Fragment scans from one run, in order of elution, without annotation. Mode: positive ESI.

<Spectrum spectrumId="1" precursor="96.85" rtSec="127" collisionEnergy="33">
<x>95.83 96.89</x>
<rel>0.53 1.00</rel>
</Spectrum>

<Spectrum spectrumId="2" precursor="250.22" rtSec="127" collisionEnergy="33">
<x>81.97 83.86 85.00</x>
<rel>0.02 1.00 0.02</rel>
</Spectrum>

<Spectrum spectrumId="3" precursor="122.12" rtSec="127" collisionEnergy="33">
<x>105.00 121.89</x>
<rel>1.00 0.26</rel>
</Spectrum>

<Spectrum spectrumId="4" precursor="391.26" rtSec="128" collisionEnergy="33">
<x>136.08 148.98 150.12 161.94 163.10 165.08 166.91 170.04 188.09 189.25 201.31 219.04 220.13 260.65 278.60 279.22 308.31 334.39 360.38 373.36</x>
<rel>0.01 0.21 0.01 0.18 0.04 0.02 0.05 0.03 0.08 0.01 0.02 1.00 0.13 0.02 0.02 0.04 0.04 0.06 0.01 0.03</rel>
</Spectrum>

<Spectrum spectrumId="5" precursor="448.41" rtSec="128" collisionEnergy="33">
<x>216.25 230.15 259.24 260.18 277.20 278.34 284.18 285.31 301.25 302.17 303.17 319.29 320.33 363.31 385.23 388.31 389.33 402.39 403.47 406.33 407.42 413.15 414.34 430.33 431.25 432.38</x>
<rel>0.01 0.01 1.00 0.15 0.11 0.02 0.40 0.07 0.82 0.29 0.03 0.36 0.05 0.02 0.03 0.09 0.02 0.05 0.01 0.51 0.11 0.05 0.02 0.62 0.29 0.03</rel>
</Spectrum>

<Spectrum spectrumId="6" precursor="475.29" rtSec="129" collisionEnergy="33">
<x>196.13 197.17 216.21 225.19 242.11 243.16 260.24 298.93 327.23 344.30 422.28 429.28 440.38 441.33 456.70 457.37 458.33</x>
<rel>0.02 0.05 0.11 0.02 0.52 0.28 1.00 0.01 0.03 0.47 0.05 0.02 0.03 0.01 0.02 0.24 0.22</rel>
</Spectrum>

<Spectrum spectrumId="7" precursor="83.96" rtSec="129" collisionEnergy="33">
<x>83.89</x>
<rel>1.00</rel>
</Spectrum>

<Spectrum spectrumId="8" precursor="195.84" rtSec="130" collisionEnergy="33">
<x>162.90 163.85 177.05 178.11 179.09 180.86 181.91</x>
<rel>0.08 1.00 0.03 0.10 0.02 0.01 0.04</rel>
</Spectrum>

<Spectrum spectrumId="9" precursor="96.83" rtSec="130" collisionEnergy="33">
<x>69.04 96.93</x>
<rel>0.01 1.00</rel>
</Spectrum>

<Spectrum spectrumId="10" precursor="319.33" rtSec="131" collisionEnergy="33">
<x>187.07 234.11 259.22 277.17 278.25 284.18 285.21 301.32 302.22 303.16</x>
<rel>0.01 0.02 0.03 1.00 0.16 0.47 0.07 0.20 0.40 0.06</rel>
</Spectrum>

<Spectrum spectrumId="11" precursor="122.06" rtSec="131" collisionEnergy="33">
<x>104.92 122.07</x>
<rel>1.00 0.31</rel>
</Spectrum>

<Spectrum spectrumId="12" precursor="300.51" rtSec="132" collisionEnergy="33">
<x>123.00 143.22 159.08 165.18 184.12 193.25 194.22 202.16 206.34 216.22 221.81 230.19 234.38 245.17 250.37 251.29 272.34 273.29 282.41 283.28</x>
<rel>0.05 0.09 0.04 0.01 0.02 1.00 0.02 0.06 0.03 0.09 0.02 0.09 0.14 0.02 1.00 0.04 0.17 0.01 0.01 0.03</rel>
</Spectrum>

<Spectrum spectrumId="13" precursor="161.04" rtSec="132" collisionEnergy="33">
<x>143.93</x>
<rel>1.00</rel>
</Spectrum>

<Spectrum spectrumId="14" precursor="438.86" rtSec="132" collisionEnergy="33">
<x>127.08 143.20 144.03 159.06 160.99 244.43 245.10 246.17 262.14 263.14 264.05 273.17 274.30 279.61 280.26 281.42 291.44 337.22 375.46 376.33 392.51 393.26 394.24 403.18 404.42 420.35 421.28 422.27</x>
<rel>0.02 0.06 0.96 0.02 0.87 0.02 0.03 0.01 0.03 0.08 0.02 0.38 0.09 0.08 0.41 0.05 0.02 0.02 0.02 0.02 0.08 0.25 0.05 0.07 0.02 0.33 1.00 0.16</rel>
</Spectrum>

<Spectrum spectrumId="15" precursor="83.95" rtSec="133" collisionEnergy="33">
<x>83.81</x>
<rel>1.00</rel>
</Spectrum>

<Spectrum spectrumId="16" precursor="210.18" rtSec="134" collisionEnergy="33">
<x>191.18 192.16 193.10</x>
<rel>0.29 1.00 0.42</rel>
</Spectrum>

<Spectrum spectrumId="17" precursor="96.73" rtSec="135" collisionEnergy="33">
<x>95.87 96.96</x>
<rel>0.70 1.00</rel>
</Spectrum>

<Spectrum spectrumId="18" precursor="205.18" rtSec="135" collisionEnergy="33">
<x>188.03</x>
<rel>1.00</rel>
</Spectrum>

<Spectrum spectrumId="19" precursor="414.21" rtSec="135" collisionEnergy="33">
<x>146.08 150.06 188.14 190.21 191.22 192.12 193.17 204.96 206.04 209.08 210.10</x>
<rel>0.04 0.02 0.40 0.01 0.10 0.22 0.07 1.00 0.03 0.27 0.88</rel>
</Spectrum>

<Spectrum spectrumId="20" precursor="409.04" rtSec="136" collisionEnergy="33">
<x>146.01 188.06 205.09</x>
<rel>0.04 0.40 1.00</rel>
</Spectrum>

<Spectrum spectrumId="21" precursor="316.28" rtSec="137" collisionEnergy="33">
<x>101.91 102.99 114.89 123.04 124.02 128.00 132.93 184.08 255.08</x>
<rel>1.00 0.05 0.03 0.29 0.02 0.05 0.04 0.09 0.03</rel>
</Spectrum>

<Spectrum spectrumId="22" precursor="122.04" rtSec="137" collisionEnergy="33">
<x>105.00 121.88</x>
<rel>1.00 0.33</rel>
</Spectrum>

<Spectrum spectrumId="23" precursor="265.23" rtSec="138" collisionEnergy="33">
<x>88.91 97.99 114.06 114.98 152.10 176.89 178.08 193.36 204.08 206.23 207.29 223.18 223.97 229.19 247.34 248.22 249.23</x>
<rel>0.03 0.02 0.11 0.07 0.07 0.54 0.05 0.01 0.01 0.18 0.02 0.02 0.01 0.01 0.03 1.00 0.14</rel>
</Spectrum>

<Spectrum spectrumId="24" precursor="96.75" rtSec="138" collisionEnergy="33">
<x>68.90 96.94</x>
<rel>0.01 1.00</rel>
</Spectrum>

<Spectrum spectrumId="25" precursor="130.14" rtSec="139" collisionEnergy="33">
<x>73.95 129.98</x>
<rel>0.02 1.00</rel>
</Spectrum>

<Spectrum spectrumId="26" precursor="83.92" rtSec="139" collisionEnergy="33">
<x>54.97 83.83</x>
<rel>0.01 1.00</rel>
</Spectrum>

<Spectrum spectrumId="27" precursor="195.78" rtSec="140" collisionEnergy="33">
<x>163.84 177.01 177.92 179.00 181.60</x>
<rel>1.00 0.03 0.03 0.02 0.06</rel>
</Spectrum>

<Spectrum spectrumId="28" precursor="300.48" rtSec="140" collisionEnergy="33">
<x>101.92 123.02 130.19 159.04 176.07 193.09 193.73 202.09 206.25 216.09 217.18 234.11 234.82 283.09</x>
<rel>0.06 0.07 0.03 0.02 0.01 1.00 0.25 0.01 0.04 0.12 0.02 0.08 0.02 0.02</rel>
</Spectrum>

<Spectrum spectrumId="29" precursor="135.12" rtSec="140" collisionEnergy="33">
<x>88.96 106.94 115.95 116.97 135.04</x>
<rel>1.00 0.02 0.01 0.02 0.28</rel>
</Spectrum>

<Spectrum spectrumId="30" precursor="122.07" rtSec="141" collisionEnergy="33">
<x>60.85 102.96 104.25 104.85 121.99</x>
<rel>0.01 0.01 0.04 1.00 0.39</rel>
</Spectrum>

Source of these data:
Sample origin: Nicotiana tabacum
Sample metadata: strain: White Burley; material: leaf; method: LC-MS positive ion mode, Thermo LTQ
Project: M-CMV infected Nicotiana tabacum
Accession: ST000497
